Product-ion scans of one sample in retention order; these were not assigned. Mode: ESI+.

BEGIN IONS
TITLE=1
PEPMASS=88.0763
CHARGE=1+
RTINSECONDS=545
75.950 2
83.974 2
86.007 2
88.076 100
END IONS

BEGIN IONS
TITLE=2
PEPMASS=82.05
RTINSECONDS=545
80.050 6
82.049 45
82.053 100
END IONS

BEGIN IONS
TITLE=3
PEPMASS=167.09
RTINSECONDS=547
98.072 2
109.076 7
112.087 2
124.087 3
125.082 100
126.103 3
149.023 3
150.103 12
167.093 20
END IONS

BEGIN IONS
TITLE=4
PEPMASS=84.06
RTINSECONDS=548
83.061 1
84.045 100
84.056 86
84.064 45
84.081 13
END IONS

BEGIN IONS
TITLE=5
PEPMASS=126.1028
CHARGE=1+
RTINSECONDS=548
82.066 10
83.061 5
84.056 17
84.081 6
85.077 35
86.084 17
96.081 4
99.092 5
109.076 49
126.103 100
END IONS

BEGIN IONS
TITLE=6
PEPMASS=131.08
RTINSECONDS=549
79.000 3
85.077 87
88.005 100
89.940 7
97.010 35
98.048 17
107.951 5
115.964 14
116.972 3
131.083 4
END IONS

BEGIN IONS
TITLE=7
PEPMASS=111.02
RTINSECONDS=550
79.000 4
82.066 2
83.061 4
84.081 5
88.005 100
93.071 3
94.066 11
96.056 4
96.069 5
97.010 31
END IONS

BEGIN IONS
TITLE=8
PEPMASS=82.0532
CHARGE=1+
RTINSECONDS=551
80.050 6
82.053 100
END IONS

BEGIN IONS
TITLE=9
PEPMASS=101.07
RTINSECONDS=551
83.050 27
84.069 14
84.081 21
86.037 2
86.043 2
86.084 2
89.003 8
90.001 2
98.008 3
101.071 100
END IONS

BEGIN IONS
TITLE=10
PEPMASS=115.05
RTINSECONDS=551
79.055 4
82.053 98
87.056 4
97.065 100
97.077 15
98.048 5
98.061 7
98.080 7
98.097 5
115.050 67
END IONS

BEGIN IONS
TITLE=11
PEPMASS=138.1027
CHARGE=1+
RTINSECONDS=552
80.050 7
82.066 6
83.061 8
94.066 5
95.061 16
96.056 12
97.077 38
111.092 7
121.076 30
138.103 100
END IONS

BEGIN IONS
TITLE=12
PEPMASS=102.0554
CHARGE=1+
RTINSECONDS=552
84.081 100
102.056 43
END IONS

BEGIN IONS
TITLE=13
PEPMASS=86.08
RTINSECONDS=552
85.077 27
85.974 1
86.037 9
86.044 39
86.061 56
86.074 14
86.080 82
86.085 100
86.097 25
END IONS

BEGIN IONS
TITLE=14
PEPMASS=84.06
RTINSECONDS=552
83.061 1
84.045 100
84.056 94
84.064 64
84.081 16
END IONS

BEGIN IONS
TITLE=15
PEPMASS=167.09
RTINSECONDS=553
85.077 2
109.076 8
112.087 2
124.087 3
125.082 100
126.103 3
149.023 3
150.103 12
167.093 23
END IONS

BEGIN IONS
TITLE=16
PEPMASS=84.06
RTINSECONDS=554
83.061 1
84.045 100
84.056 88
84.064 39
84.081 10
END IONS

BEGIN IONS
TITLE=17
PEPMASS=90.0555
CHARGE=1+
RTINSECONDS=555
78.000 4
79.000 4
84.946 8
87.005 16
88.005 100
90.056 4
END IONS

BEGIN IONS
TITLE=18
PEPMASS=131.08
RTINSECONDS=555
79.000 4
85.077 59
88.005 100
89.941 3
97.010 30
98.048 11
107.951 4
115.964 18
116.972 4
121.967 2
END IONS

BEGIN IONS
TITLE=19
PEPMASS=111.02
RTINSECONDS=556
79.000 4
82.066 4
83.061 5
84.081 5
88.005 100
93.070 3
94.066 18
96.056 6
96.069 9
97.010 34
END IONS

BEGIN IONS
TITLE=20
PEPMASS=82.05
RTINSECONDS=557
81.045 42
82.049 69
82.053 100
82.066 83
END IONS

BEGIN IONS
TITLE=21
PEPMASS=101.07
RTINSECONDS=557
78.870 2
83.050 24
84.069 15
84.081 23
89.003 4
96.949 3
98.008 3
101.071 100
END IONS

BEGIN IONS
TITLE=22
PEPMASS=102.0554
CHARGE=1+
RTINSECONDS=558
84.053 100
84.081 71
85.085 55
90.001 53
END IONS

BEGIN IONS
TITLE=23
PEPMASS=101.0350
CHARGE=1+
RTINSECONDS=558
83.050 21
84.069 10
84.082 17
86.085 2
89.003 3
101.035 100
END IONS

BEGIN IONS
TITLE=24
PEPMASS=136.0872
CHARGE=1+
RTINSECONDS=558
82.066 2
83.061 3
95.061 41
96.069 22
107.061 1
108.089 2
109.076 26
119.061 6
121.064 1
136.087 100
END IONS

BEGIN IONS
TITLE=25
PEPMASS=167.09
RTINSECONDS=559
109.076 6
112.087 2
124.087 3
125.082 100
126.103 3
149.023 2
150.103 10
167.093 21
END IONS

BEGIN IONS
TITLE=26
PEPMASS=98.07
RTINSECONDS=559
77.999 2
80.050 1
81.045 21
81.053 4
81.071 1
83.056 1
83.061 1
87.005 7
90.948 1
98.072 100
END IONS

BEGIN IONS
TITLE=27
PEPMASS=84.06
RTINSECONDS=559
77.075 1
84.056 100
END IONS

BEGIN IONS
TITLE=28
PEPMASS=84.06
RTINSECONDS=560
83.061 1
84.045 100
84.056 84
84.064 44
84.081 15
END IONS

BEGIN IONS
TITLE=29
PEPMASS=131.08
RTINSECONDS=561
85.077 72
88.005 100
89.940 6
97.010 26
98.048 21
107.951 5
115.964 17
116.973 3
121.966 3
126.914 2
END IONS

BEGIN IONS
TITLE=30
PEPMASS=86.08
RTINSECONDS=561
85.077 27
86.037 12
86.044 52
86.061 44
86.074 15
86.080 65
86.085 100
86.097 14
END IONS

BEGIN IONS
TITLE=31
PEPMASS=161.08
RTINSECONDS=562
79.030 18
93.045 31
96.045 9
107.061 3
111.056 5
119.061 7
120.056 83
121.064 26
134.071 23
161.082 100
END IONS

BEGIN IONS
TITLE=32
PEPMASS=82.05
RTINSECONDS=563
81.045 38
82.049 41
82.053 100
82.066 76
END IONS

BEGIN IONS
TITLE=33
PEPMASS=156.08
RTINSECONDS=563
97.077 5
98.048 22
98.097 3
110.072 100
114.066 6
139.074 22
156.077 5
END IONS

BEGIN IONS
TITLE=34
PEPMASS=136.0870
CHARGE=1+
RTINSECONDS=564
81.045 1
83.061 3
91.055 2
95.061 48
96.069 26
107.061 1
108.089 2
109.076 26
119.061 7
136.087 100
END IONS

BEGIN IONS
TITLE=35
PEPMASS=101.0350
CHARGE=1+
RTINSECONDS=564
83.050 24
84.069 13
84.081 25
86.044 2
86.084 3
89.003 3
98.008 3
99.006 2
101.035 100
END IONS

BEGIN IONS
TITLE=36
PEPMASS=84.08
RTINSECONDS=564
83.061 1
84.045 88
84.056 100
84.064 56
84.081 17
END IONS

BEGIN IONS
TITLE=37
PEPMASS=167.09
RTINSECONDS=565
109.076 5
124.087 2
125.082 100
126.103 3
149.024 3
150.103 12
167.093 22
END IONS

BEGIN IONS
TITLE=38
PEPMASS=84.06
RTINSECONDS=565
83.061 1
84.045 87
84.056 100
84.064 43
84.081 17
END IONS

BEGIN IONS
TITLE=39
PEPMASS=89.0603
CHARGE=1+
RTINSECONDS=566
75.002 5
77.999 27
86.007 4
87.005 100
END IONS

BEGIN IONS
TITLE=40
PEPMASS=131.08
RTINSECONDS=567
85.077 73
87.005 3
88.005 100
89.940 4
97.010 35
98.048 16
107.951 4
115.965 21
116.972 6
121.966 3
END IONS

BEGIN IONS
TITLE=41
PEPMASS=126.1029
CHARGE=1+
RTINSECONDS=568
82.066 9
83.061 5
84.056 18
84.081 8
85.077 40
86.084 19
98.072 3
99.092 5
109.076 47
126.103 100
END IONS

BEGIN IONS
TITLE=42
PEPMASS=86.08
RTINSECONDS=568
85.077 24
86.037 10
86.044 46
86.061 37
86.080 57
86.085 100
86.097 15
END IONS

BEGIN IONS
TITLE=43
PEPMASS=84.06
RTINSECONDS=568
83.061 1
84.045 100
84.056 85
84.064 42
84.081 16
END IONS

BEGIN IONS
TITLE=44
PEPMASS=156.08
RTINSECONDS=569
97.076 5
98.048 23
98.097 2
110.072 100
114.067 6
139.074 23
156.077 5
END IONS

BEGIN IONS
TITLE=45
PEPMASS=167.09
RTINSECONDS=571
109.076 5
125.082 100
126.103 3
149.023 2
150.103 11
167.093 20
END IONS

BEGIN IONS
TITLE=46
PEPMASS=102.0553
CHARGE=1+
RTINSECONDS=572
76.035 53
84.053 69
84.081 100
85.066 58
89.885 65
90.925 63
102.056 65
END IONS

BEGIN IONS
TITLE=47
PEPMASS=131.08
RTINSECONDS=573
78.999 3
85.077 58
88.005 100
89.940 4
97.010 40
98.048 14
107.951 5
115.964 19
115.972 3
116.972 3
END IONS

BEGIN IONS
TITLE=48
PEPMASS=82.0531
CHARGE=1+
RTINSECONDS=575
81.045 33
82.049 80
82.053 96
82.066 100
END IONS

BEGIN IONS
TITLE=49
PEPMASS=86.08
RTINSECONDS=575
80.043 1
86.080 100
END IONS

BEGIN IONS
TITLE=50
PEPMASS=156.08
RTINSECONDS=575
97.076 5
98.048 32
110.072 100
114.067 6
139.074 27
156.078 2
END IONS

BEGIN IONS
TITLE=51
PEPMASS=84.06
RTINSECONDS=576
83.061 1
84.045 100
84.056 97
84.064 48
84.081 17
END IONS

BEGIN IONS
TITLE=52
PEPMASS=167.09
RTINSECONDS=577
109.076 5
124.087 3
125.082 100
126.103 3
149.024 3
150.103 10
167.093 20
END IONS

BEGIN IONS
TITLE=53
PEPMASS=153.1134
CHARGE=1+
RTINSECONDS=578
85.077 9
95.061 16
109.101 5
110.072 11
111.081 4
111.092 22
112.087 100
135.117 4
136.087 29
153.114 55
END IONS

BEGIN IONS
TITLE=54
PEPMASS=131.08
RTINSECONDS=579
79.000 3
85.077 61
88.005 100
89.940 4
97.010 28
98.048 20
107.951 5
115.964 13
END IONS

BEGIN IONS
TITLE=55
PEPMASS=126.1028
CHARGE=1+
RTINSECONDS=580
82.066 10
83.061 6
84.056 14
84.081 6
85.040 2
85.077 37
86.084 20
99.092 6
109.076 51
126.103 100
END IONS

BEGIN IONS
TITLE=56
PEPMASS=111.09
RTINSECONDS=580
78.999 1
83.061 1
84.082 1
88.005 36
93.070 1
94.066 4
96.056 1
96.069 2
97.010 11
111.092 100
END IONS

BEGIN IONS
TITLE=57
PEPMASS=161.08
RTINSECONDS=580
79.030 24
93.045 32
95.061 7
96.045 6
119.061 8
120.056 97
121.064 16
133.065 7
134.072 15
161.083 100
END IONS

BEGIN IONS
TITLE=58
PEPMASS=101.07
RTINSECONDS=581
83.050 25
84.069 18
84.081 23
86.044 4
89.003 2
92.087 2
97.066 2
101.071 100
END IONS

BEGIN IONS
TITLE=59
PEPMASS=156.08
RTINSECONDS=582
97.076 3
98.048 22
98.097 2
110.072 100
114.067 11
139.074 21
156.077 2
END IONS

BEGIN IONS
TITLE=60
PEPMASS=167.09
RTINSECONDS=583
109.076 6
111.092 2
124.087 3
125.082 100
126.103 3
149.023 2
150.103 11
167.093 20
END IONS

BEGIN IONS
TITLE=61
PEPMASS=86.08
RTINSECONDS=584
77.935 2
86.080 100
END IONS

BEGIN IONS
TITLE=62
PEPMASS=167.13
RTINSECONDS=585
85.077 2
98.072 2
109.076 7
112.087 2
124.087 3
125.082 100
126.103 3
149.023 4
150.103 15
167.129 17
END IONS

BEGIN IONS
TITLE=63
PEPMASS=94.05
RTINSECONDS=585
93.045 16
94.042 19
94.053 26
94.066 100
END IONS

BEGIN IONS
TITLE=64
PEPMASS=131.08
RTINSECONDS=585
78.999 4
85.077 55
88.005 100
89.941 5
97.010 31
98.048 15
107.951 4
115.965 18
116.972 3
END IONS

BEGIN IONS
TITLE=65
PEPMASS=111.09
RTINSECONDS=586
83.061 1
84.082 1
88.005 23
91.055 1
93.071 1
94.066 4
96.056 2
96.069 2
97.010 10
111.092 100
END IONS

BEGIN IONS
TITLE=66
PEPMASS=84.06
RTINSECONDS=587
80.908 1
84.056 100
END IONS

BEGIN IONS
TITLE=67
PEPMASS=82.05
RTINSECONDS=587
80.050 3
82.049 58
82.053 100
END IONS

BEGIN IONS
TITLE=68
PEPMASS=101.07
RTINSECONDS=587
83.050 29
84.069 15
84.081 25
86.044 3
86.085 6
89.002 3
98.007 3
101.071 100
END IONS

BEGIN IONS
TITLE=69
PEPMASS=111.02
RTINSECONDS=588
79.000 6
82.066 3
83.061 4
84.081 5
88.005 100
93.070 4
94.066 17
96.056 6
96.069 9
97.010 35
END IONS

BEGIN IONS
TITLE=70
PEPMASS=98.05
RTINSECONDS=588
76.989 3
77.999 7
81.045 84
81.053 16
83.056 4
87.005 21
98.048 100
END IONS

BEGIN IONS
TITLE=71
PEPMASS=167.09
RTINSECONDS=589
109.077 5
124.087 2
125.082 100
126.103 2
149.023 3
150.103 10
167.093 20
END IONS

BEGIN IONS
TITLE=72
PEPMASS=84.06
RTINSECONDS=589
83.061 1
84.045 97
84.056 100
84.064 51
84.081 15
END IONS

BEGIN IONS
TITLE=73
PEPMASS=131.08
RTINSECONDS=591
78.999 9
85.077 60
88.005 100
89.941 9
97.010 31
98.048 14
107.951 4
115.964 16
116.972 3
131.084 3
END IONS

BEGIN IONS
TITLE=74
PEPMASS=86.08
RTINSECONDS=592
85.077 29
86.037 8
86.044 35
86.061 37
86.080 72
86.085 100
END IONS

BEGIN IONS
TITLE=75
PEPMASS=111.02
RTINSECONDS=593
78.999 6
82.066 3
83.061 5
84.081 4
88.005 100
93.070 4
94.066 14
96.056 6
96.069 5
97.010 34
END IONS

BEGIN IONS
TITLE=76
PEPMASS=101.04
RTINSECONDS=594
76.040 5
83.050 100
84.045 4
84.069 54
84.081 82
86.084 15
89.003 33
90.001 5
97.927 4
98.008 4
END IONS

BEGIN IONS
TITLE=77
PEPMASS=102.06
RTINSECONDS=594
84.054 75
85.085 100
END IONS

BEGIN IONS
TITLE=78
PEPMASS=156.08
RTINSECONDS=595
85.040 2
97.077 5
98.048 24
110.072 100
114.067 7
139.074 23
156.077 5
END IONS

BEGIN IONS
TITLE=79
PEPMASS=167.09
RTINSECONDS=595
109.076 4
124.087 2
125.082 100
126.103 2
149.023 3
150.103 10
167.093 21
END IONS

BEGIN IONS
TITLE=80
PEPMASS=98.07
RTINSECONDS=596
81.045 17
81.053 5
81.071 1
83.057 1
87.005 7
90.949 1
98.072 100
END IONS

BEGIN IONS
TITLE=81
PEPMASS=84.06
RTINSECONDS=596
83.060 2
84.045 95
84.056 100
84.064 54
84.081 18
END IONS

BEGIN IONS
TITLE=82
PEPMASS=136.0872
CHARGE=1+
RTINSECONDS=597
82.053 2
83.061 1
93.045 2
95.061 44
96.069 25
107.061 2
108.089 2
109.076 31
119.061 5
136.087 100
END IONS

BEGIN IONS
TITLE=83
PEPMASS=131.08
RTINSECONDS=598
79.000 3
85.077 64
88.005 100
89.941 5
97.010 30
98.048 10
107.951 3
115.965 21
116.972 5
131.082 4
END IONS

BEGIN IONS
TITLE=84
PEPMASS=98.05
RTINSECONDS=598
81.045 70
81.053 16
83.057 5
87.005 15
87.887 3
98.048 100
END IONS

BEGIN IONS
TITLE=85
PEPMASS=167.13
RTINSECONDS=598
109.076 5
124.087 2
125.082 100
149.023 3
150.103 9
167.129 12
END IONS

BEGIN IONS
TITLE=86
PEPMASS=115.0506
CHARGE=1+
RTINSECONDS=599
82.053 100
97.065 80
97.904 6
98.049 7
98.060 6
102.942 5
115.050 56
END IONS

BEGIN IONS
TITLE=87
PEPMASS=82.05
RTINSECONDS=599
80.050 4
82.049 76
82.053 100
END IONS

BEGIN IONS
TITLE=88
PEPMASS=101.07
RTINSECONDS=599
83.050 32
84.069 14
84.081 22
86.044 3
89.003 4
101.071 100
END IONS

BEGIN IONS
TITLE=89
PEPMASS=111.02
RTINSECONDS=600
79.000 4
83.061 4
84.082 3
88.005 100
93.070 4
94.066 12
96.056 6
96.069 5
97.010 31
END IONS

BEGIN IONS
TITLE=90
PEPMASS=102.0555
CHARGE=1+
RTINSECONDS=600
84.053 86
102.056 100
END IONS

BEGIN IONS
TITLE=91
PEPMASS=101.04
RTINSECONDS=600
83.050 93
84.069 56
84.081 100
86.085 9
89.003 37
89.038 9
94.011 8
98.008 11
END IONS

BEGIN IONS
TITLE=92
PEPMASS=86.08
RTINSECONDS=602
85.077 26
86.006 1
86.037 10
86.044 46
86.061 41
86.080 72
86.085 100
86.097 13
END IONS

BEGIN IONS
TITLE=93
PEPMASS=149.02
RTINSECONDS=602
81.045 4
107.061 5
108.056 6
108.068 6
121.029 14
121.101 1
122.072 20
131.049 2
140.082 4
149.023 100
END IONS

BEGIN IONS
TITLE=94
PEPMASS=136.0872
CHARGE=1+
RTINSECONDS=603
83.061 4
94.049 1
95.061 49
96.069 24
107.061 1
107.086 1
108.089 1
109.076 30
119.060 6
136.087 100
END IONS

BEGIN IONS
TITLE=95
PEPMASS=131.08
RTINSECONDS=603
79.000 5
85.077 53
88.005 100
89.941 3
97.010 35
98.048 13
98.084 2
107.951 4
115.964 18
116.972 4
END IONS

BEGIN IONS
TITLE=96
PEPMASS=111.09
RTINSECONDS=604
78.999 2
82.066 1
83.061 1
84.081 1
88.005 29
94.066 4
96.056 2
96.069 1
97.010 10
111.092 100
END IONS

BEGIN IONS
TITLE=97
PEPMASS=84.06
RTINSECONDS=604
83.061 1
84.045 100
84.056 91
84.064 39
84.081 11
END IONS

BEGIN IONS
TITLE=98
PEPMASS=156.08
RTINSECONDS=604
85.040 2
97.077 3
98.048 28
110.072 100
114.066 8
123.080 2
139.074 24
156.077 2
END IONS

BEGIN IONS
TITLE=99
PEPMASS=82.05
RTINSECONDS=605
81.045 35
82.049 55
82.053 100
82.066 75
END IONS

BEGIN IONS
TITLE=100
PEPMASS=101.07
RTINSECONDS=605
76.002 2
83.050 31
84.069 14
84.081 22
86.084 3
89.003 4
101.072 100
END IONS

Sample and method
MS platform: Q Exactive
Study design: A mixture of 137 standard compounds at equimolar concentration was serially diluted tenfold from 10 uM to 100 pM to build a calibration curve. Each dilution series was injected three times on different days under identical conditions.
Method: Q Exactive
Material: mixture of 137 standard compounds
Run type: standard
Dose: 10 nM
Data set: 137 Standarts QE No Background
